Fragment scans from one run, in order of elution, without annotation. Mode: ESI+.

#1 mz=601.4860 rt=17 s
```text
83.0494,"5"
164.8882,"5"
197.0117,"21"
204.8848,"5"
205.9491,"5"
213.0067,"24"
214.9860,"29"
229.0016,"100"
230.9806,"9"
232.2288,"4"
232.9964,"9"
247.0120,"36"
248.9912,"22"
327.3394,"5"
375.8550,"5"
385.9703,"4"
499.3751,"5"
601.4865,"7"
```

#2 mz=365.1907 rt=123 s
```text
127.0725,"25"
139.0725,"36"
141.0881,"21"
151.0725,"45"
153.0881,"43"
163.0725,"15"
165.0882,"100"
177.0881,"12"
181.0830,"24"
183.0987,"21"
195.0987,"81"
207.0987,"9"
227.1249,"17"
239.1248,"26"
301.1371,"14"
333.1636,"16"
365.1902,"64"
```

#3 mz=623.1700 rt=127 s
```text
229.0179,"10"
359.0858,"100"
361.0601,"7"
491.1278,"80"
623.1705,"14"
```

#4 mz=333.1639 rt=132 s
```text
141.0883,"50"
153.0883,"100"
165.0884,"61"
181.0832,"56"
193.0832,"13"
333.1639,"18"
```

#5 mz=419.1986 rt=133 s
```text
193.0808,"5"
205.0809,"35"
237.1070,"10"
249.1069,"100"
```

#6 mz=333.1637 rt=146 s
```text
141.0884,"40"
153.0885,"100"
165.0885,"62"
181.0834,"60"
193.0834,"11"
333.1642,"16"
```

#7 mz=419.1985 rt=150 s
```text
149.0546,"4"
161.0546,"8"
249.1069,"12"
261.1068,"8"
281.1328,"16"
293.1327,"100"
```

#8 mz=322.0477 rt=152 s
```text
278.0212,"31"
308.0315,"100"
322.0475,"77"
```

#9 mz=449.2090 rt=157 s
```text
173.0544,"7"
193.0806,"7"
205.0807,"51"
237.1069,"14"
249.1067,"69"
267.1171,"18"
279.1169,"100"
387.1721,"18"
```

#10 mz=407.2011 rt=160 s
```text
139.0727,"20"
151.0728,"33"
153.0884,"100"
163.0727,"9"
165.0884,"65"
177.0884,"17"
181.0832,"32"
183.0990,"6"
193.0832,"11"
195.0989,"75"
207.0990,"15"
227.1251,"8"
239.1251,"35"
313.1374,"14"
343.1490,"13"
345.1645,"64"
375.1751,"6"
407.2013,"57"
```

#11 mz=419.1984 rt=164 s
```text
175.0727,"4"
237.1095,"5"
249.1067,"23"
267.1195,"39"
311.1455,"12"
343.1724,"100"
387.1985,"5"
```

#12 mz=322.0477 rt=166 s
```text
278.0215,"19"
308.0318,"100"
322.0479,"82"
```

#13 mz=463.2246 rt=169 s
```text
205.0808,"16"
237.1068,"14"
249.1068,"100"
263.1222,"5"
```

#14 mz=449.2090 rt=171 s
```text
149.0546,"7"
161.0546,"5"
249.1068,"13"
261.1067,"100"
293.1326,"9"
387.1725,"10"
```

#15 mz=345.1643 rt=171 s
```text
153.0883,"100"
165.0883,"89"
177.0883,"27"
181.0832,"41"
183.0988,"5"
193.0832,"11"
195.0988,"81"
207.0989,"9"
345.1644,"4"
```

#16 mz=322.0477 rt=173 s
```text
278.0215,"22"
308.0318,"100"
322.0479,"79"
```

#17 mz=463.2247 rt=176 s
```text
205.0812,"20"
237.1074,"11"
249.1073,"100"
```

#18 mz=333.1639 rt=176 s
```text
141.0885,"45"
153.0886,"100"
165.0886,"57"
181.0835,"62"
193.0835,"16"
333.1644,"18"
```

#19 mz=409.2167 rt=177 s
```text
139.0729,"48"
151.0730,"34"
153.0886,"81"
163.0729,"18"
165.0887,"81"
171.0992,"12"
177.0886,"24"
181.0835,"27"
183.0992,"41"
195.0992,"100"
207.0992,"22"
213.1098,"30"
225.1099,"9"
227.1255,"16"
239.1255,"63"
333.1646,"7"
345.1653,"20"
409.2174,"38"
```

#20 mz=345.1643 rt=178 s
```text
153.0883,"100"
165.0884,"93"
177.0883,"22"
181.0832,"42"
183.0989,"4"
193.0833,"13"
195.0988,"87"
207.0989,"12"
345.1648,"4"
```

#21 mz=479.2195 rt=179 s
```text
69.9752,"7"
88.0107,"7"
149.9946,"7"
205.0808,"35"
249.1068,"59"
261.1067,"100"
291.2551,"7"
293.1326,"22"
305.6819,"7"
329.3576,"7"
344.8957,"8"
362.1004,"8"
387.1725,"47"
393.0553,"7"
403.7971,"10"
431.1990,"8"
436.0840,"8"
471.0076,"7"
```

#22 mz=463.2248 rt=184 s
```text
193.0809,"6"
205.0809,"29"
249.1069,"38"
261.1069,"6"
281.1328,"18"
293.1328,"100"
```

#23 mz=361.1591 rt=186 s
```text
141.0883,"14"
153.0883,"42"
165.0883,"65"
167.1041,"11"
169.0832,"10"
181.0832,"100"
193.0832,"35"
195.0624,"13"
199.0936,"7"
333.1638,"13"
361.1592,"5"
```

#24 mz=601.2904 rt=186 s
```text
161.0546,"5"
173.0547,"6"
205.0809,"10"
237.1070,"19"
249.1069,"100"
261.1068,"31"
337.1595,"8"
387.1725,"7"
475.2244,"9"
```

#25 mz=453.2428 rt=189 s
```text
151.0728,"9"
153.0885,"31"
163.0728,"7"
165.0885,"74"
177.0885,"88"
181.0833,"6"
183.0990,"24"
195.0990,"65"
207.0991,"100"
209.1147,"7"
225.1097,"16"
227.1253,"7"
239.1252,"8"
253.1409,"12"
283.1510,"36"
357.1646,"6"
389.1909,"9"
453.2430,"33"
```

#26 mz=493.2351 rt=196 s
```text
175.0704,"4"
205.0809,"23"
217.0810,"5"
237.1071,"10"
249.1070,"100"
267.1173,"11"
279.1173,"90"
293.1327,"5"
```

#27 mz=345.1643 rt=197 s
```text
153.0883,"100"
165.0884,"85"
177.0884,"27"
181.0832,"36"
193.0833,"11"
195.0989,"82"
207.0990,"9"
```

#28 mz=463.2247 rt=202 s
```text
161.0550,"5"
293.1332,"12"
325.1598,"16"
337.1598,"100"
```

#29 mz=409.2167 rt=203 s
```text
139.0729,"21"
151.0730,"44"
153.0887,"80"
163.0730,"31"
165.0887,"79"
177.0887,"28"
181.0836,"32"
183.0993,"16"
193.0837,"6"
195.0993,"100"
197.1149,"7"
207.0994,"24"
209.1150,"8"
227.1257,"24"
239.1255,"34"
301.1381,"7"
345.1651,"33"
409.2177,"44"
```

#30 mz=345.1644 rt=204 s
```text
153.0884,"100"
165.0885,"88"
177.0885,"27"
181.0833,"39"
193.0834,"10"
195.0990,"75"
207.0991,"12"
345.1645,"4"
```

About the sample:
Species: Methylobacter tundripaludum
Instrument: Q-Exactive
Preparation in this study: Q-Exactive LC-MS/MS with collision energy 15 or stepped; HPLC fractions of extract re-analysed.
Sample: genotype: wild type; treatment: 15N-labelled nitrogen source
Project: Methylobacter Natural Product Discovery
